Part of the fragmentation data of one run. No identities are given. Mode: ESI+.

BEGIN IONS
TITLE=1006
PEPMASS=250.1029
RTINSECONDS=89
136.066 100
END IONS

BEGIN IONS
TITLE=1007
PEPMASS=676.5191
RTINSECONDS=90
184.080 100
676.517 35
END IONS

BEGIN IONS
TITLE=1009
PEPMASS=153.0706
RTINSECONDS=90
107.063 100
80.051 45
135.059 12
65.040 11
92.051 7
44.014 6
END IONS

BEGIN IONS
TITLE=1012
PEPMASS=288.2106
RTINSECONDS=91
184.217 100
81.074 86
83.086 86
87.025 69
88.078 69
242.205 69
57.067 52
67.057 52
95.089 52
106.088 52
246.180 52
270.289 52
271.188 52
43.055 35
58.997 35
61.028 35
69.073 35
71.051 35
73.029 35
75.908 35
85.106 35
101.048 35
END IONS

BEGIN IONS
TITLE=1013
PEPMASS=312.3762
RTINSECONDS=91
312.374 100
60.082 21
58.062 10
69.072 10
71.086 10
85.103 10
161.065 10
250.112 10
256.156 10
107.028 5
109.842 5
115.996 5
117.985 5
120.021 5
121.102 5
124.088 5
131.049 5
133.003 5
143.060 5
144.881 5
149.029 5
150.059 5
END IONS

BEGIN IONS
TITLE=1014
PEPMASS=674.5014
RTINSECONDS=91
184.083 100
674.497 45
533.482 15
152.831 10
224.868 10
312.371 10
435.953 10
511.319 10
646.718 10
145.901 5
146.872 5
150.859 5
166.056 5
186.047 5
188.171 5
189.082 5
200.779 5
209.126 5
212.145 5
218.894 5
219.085 5
219.947 5
END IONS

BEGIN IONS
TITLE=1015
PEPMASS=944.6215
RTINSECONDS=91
780.609 100
758.589 44
184.072 33
43.969 22
292.071 22
467.244 22
846.577 22
184.858 11
192.895 11
199.152 11
204.985 11
212.078 11
213.769 11
214.063 11
221.887 11
244.747 11
247.070 11
250.997 11
256.930 11
264.333 11
270.289 11
274.801 11
END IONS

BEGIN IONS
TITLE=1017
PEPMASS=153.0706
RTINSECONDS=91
107.063 100
80.053 43
135.063 12
65.041 11
92.052 8
53.041 4
END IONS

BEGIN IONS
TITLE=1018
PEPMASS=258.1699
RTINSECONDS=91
70.066 100
144.087 48
107.066 12
157.082 10
80.053 7
108.045 7
154.044 7
168.992 7
57.071 5
71.089 5
83.089 5
93.072 5
104.110 5
115.089 5
117.070 5
130.066 5
161.109 5
258.173 5
END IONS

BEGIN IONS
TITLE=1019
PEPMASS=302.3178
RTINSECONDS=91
284.306 100
60.048 80
67.053 60
57.032 40
69.070 40
75.045 40
83.089 40
97.103 40
109.105 40
136.069 40
137.063 40
254.290 40
302.322 40
95.087 20
96.127 20
99.076 20
105.058 20
106.092 20
115.065 20
131.065 20
138.065 20
138.895 20
END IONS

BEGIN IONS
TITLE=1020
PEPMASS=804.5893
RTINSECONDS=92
804.589 100
184.080 49
END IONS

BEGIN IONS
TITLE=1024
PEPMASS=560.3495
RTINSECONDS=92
543.313 100
388.309 76
87.044 50
89.063 50
133.089 50
154.918 50
173.088 50
177.116 50
194.046 50
243.133 50
249.816 50
287.161 50
314.279 50
344.282 50
349.194 50
363.118 50
370.292 50
453.392 50
496.160 50
502.387 50
550.669 50
250.961 26
END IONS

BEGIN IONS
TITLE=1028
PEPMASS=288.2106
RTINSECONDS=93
184.213 100
69.068 63
106.088 60
87.029 57
242.198 55
67.056 47
95.088 47
55.052 37
43.054 28
57.070 28
71.088 28
83.087 28
88.075 28
101.045 28
102.058 28
169.077 28
270.291 28
70.064 19
76.023 19
81.073 19
82.058 19
85.102 19
END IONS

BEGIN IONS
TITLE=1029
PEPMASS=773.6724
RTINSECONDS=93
184.079 100
185.080 11
END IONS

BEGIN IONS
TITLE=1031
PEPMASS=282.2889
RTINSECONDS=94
136.064 100
123.081 60
223.988 60
59.050 40
67.057 40
69.072 40
79.055 40
81.114 40
115.097 40
124.084 40
149.101 40
252.284 40
114.969 20
117.934 20
125.099 20
126.876 20
130.055 20
132.964 20
134.112 20
140.035 20
141.155 20
142.003 20
END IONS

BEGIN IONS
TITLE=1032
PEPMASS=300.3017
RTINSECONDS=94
136.066 100
137.064 13
282.291 7
63.008 6
138.068 5
252.273 4
END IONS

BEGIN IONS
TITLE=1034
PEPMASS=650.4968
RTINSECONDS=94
184.078 100
133.090 8
467.262 8
509.488 8
544.599 8
138.922 4
149.002 4
149.160 4
152.861 4
157.992 4
161.122 4
169.118 4
173.098 4
226.153 4
228.117 4
244.820 4
247.253 4
251.893 4
303.124 4
309.205 4
309.873 4
330.294 4
END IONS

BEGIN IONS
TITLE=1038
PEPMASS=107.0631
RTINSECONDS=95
77.040 100
53.041 25
51.024 20
80.050 20
55.017 14
79.055 9
END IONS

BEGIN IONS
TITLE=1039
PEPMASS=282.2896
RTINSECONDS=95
136.066 100
123.086 92
124.084 92
57.071 74
69.070 74
81.073 74
83.086 74
41.039 55
55.055 55
59.050 55
87.048 55
89.059 55
95.087 55
134.099 55
211.145 55
223.984 55
252.282 55
264.278 55
43.056 37
58.029 37
66.098 37
70.064 37
END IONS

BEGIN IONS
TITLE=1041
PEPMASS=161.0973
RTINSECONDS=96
84.047 100
56.050 11
41.039 4
END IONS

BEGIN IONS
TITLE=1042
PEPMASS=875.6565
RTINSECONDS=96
84.046 100
184.084 58
820.589 36
516.078 22
758.593 22
857.637 22
56.050 14
116.071 14
159.143 14
192.142 14
193.084 14
224.192 14
285.860 14
317.349 14
453.557 14
599.249 14
599.531 14
618.641 14
644.343 14
656.461 14
667.344 14
697.461 14
END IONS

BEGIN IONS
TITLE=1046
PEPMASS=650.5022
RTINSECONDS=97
184.080 100
END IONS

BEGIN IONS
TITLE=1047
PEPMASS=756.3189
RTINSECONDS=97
184.080 100
END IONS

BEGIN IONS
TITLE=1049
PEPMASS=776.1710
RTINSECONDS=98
184.078 100
635.530 33
185.084 18
717.478 12
593.473 4
END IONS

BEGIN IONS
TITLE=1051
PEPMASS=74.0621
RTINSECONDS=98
56.050 100
57.035 100
43.019 71
45.035 46
42.034 30
44.051 25
46.066 25
59.037 18
74.062 16
53.015 11
58.029 11
41.027 9
53.998 7
54.343 4
68.001 4
END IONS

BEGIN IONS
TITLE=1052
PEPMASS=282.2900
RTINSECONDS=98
136.067 100
56.050 30
55.058 20
58.035 20
67.058 20
95.088 20
97.105 20
134.102 20
152.035 20
223.996 20
226.149 20
264.276 20
121.103 10
123.083 10
124.081 10
127.074 10
127.953 10
134.968 10
135.830 10
139.977 10
140.178 10
142.018 10
END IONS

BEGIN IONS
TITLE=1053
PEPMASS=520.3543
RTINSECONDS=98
133.090 100
89.061 62
177.119 62
45.035 37
503.340 22
87.051 15
219.127 15
221.149 15
309.203 15
310.764 15
415.271 15
184.076 7
186.154 7
187.778 7
197.106 7
198.045 7
210.921 7
218.173 7
223.173 7
225.119 7
235.270 7
235.783 7
END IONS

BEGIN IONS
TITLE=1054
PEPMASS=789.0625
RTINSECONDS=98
184.080 100
185.080 26
186.080 11
757.595 6
648.524 5
END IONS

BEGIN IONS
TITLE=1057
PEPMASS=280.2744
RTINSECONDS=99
149.029 100
150.031 94
57.071 25
202.060 13
201.050 9
58.075 5
101.064 4
END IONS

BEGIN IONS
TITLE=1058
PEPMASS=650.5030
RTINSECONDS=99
184.080 100
650.493 28
END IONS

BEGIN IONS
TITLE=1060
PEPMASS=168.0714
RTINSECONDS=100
94.067 100
150.059 89
122.062 56
67.055 46
106.069 18
53.040 8
65.040 8
77.039 7
79.055 5
41.040 4
END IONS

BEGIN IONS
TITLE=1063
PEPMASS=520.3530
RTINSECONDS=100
89.061 100
133.087 90
177.114 39
503.323 33
45.034 10
131.076 6
221.151 6
117.094 4
175.106 4
520.358 4
END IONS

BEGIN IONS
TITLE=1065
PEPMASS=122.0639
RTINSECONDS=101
107.077 100
77.037 88
95.062 72
79.057 47
106.070 46
68.050 36
41.039 29
54.035 29
57.034 29
56.050 22
61.044 22
80.051 22
42.038 14
44.013 14
82.057 14
92.051 14
93.062 14
94.071 14
40.007 7
47.021 7
47.915 7
62.045 7
END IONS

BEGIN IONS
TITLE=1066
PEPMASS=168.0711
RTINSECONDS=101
150.060 100
94.068 100
122.062 57
67.055 46
106.067 17
53.040 9
77.040 8
65.039 8
79.056 5
END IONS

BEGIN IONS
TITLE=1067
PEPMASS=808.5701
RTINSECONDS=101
184.079 100
END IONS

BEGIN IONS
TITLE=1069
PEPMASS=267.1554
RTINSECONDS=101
122.075 100
81.045 47
123.081 33
139.102 28
209.145 25
237.140 17
239.159 14
124.089 12
167.103 12
98.988 10
267.153 7
101.061 5
222.132 5
128.075 4
END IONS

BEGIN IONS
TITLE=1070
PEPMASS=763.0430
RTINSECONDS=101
184.080 100
622.517 29
185.082 25
621.507 19
186.081 13
86.098 5
END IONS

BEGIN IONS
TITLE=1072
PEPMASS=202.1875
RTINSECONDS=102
102.095 100
62.063 23
57.071 16
83.087 16
84.082 16
44.053 8
45.001 8
58.065 8
72.941 8
79.059 8
81.072 8
85.068 8
95.084 8
110.063 8
117.058 8
119.027 8
123.103 8
138.052 8
131.882 7
135.907 7
137.109 7
142.919 7
END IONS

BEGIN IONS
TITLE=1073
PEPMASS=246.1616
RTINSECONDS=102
142.165 100
81.071 48
69.074 38
86.992 38
55.054 29
58.997 29
67.059 29
83.091 29
200.154 29
42.037 19
44.052 19
57.075 19
70.068 19
76.022 19
105.002 19
156.108 19
229.139 19
246.158 19
43.042 10
48.953 10
51.034 10
52.050 10
END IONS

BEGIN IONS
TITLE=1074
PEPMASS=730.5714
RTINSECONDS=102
184.080 100
730.569 86
END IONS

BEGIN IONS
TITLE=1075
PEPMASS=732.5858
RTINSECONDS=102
184.080 100
732.584 88
730.573 4
END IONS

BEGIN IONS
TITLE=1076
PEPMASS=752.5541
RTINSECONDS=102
732.588 100
184.080 66
752.555 46
END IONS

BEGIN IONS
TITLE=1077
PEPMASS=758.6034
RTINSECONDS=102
758.601 100
184.080 88
END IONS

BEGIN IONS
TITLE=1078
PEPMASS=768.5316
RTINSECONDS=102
758.605 100
184.082 28
END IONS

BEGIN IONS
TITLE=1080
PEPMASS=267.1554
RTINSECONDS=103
122.075 100
81.045 51
123.081 33
209.147 26
124.089 23
237.142 22
239.155 20
139.100 18
267.153 14
98.987 14
101.062 10
167.097 10
118.088 6
110.075 4
END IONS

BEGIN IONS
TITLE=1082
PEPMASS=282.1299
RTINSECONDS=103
136.066 100
119.041 15
58.076 10
75.050 10
224.150 10
226.288 10
47.059 5
57.032 5
59.052 5
68.079 5
69.035 5
73.064 5
83.084 5
96.078 5
101.062 5
107.096 5
116.843 5
118.089 5
127.085 5
134.102 5
152.080 5
163.074 5
END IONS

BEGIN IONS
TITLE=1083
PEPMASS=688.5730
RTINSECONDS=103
547.488 100
184.078 18
END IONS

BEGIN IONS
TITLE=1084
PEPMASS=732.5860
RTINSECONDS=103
184.080 100
732.584 82
END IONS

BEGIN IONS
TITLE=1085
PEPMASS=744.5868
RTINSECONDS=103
184.080 100
744.588 74
732.584 73
END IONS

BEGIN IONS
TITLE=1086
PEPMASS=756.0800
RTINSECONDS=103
184.080 100
744.592 13
END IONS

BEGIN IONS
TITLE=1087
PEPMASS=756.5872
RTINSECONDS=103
756.585 100
184.080 75
END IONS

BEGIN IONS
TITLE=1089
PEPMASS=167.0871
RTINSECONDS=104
122.065 100
94.068 94
67.054 46
150.057 37
149.076 27
121.075 15
65.038 11
77.044 11
80.053 11
95.049 11
42.036 7
53.044 7
68.051 7
93.058 7
104.054 7
105.041 7
108.049 7
110.056 7
111.056 7
END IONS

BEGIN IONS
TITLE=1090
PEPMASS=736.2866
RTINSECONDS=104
595.501 100
184.080 19
311.274 7
186.085 6
185.084 6
END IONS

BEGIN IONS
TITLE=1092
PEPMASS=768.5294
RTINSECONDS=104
758.604 100
184.080 32
END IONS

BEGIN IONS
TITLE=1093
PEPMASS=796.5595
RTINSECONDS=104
796.564 100
184.080 43
737.483 28
768.589 24
627.562 16
709.444 7
655.589 6
778.587 6
361.296 4
86.098 3
162.959 3
185.086 3
265.202 3
436.366 3
502.305 3
537.521 3
626.559 3
END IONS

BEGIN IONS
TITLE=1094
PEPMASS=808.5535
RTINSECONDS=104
184.080 100
END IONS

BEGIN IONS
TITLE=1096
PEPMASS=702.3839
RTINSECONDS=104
184.080 100
561.509 5
END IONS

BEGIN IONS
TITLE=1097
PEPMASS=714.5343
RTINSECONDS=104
573.512 100
184.080 40
702.543 24
714.536 17
END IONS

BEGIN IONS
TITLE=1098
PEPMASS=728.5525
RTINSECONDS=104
184.080 100
728.545 84
END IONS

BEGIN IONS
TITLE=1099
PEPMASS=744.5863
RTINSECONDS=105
744.584 100
184.080 98
603.556 4
END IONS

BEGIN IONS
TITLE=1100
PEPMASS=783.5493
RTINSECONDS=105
184.080 100
744.591 43
185.084 11
END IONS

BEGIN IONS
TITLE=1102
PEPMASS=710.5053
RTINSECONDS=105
569.484 100
710.516 21
184.085 7
185.090 7
121.103 5
186.099 5
285.255 5
451.715 5
END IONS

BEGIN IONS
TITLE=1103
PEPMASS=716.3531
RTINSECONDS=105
575.526 100
184.080 35
END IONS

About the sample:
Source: Homo sapiens
Mass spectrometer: ABI Sciex 6600 TripleTOF
Run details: strain: MCF-7; material: breast cancer cells; genotype: wild type; chromatography: Reversed phase; ACQUITY UPLC BEH Amide (100 x 2.1mm,1.7um)
Title: Untargeted metabolomic profile in control and YEATS4 knockdown MCF-7 cells
Accession: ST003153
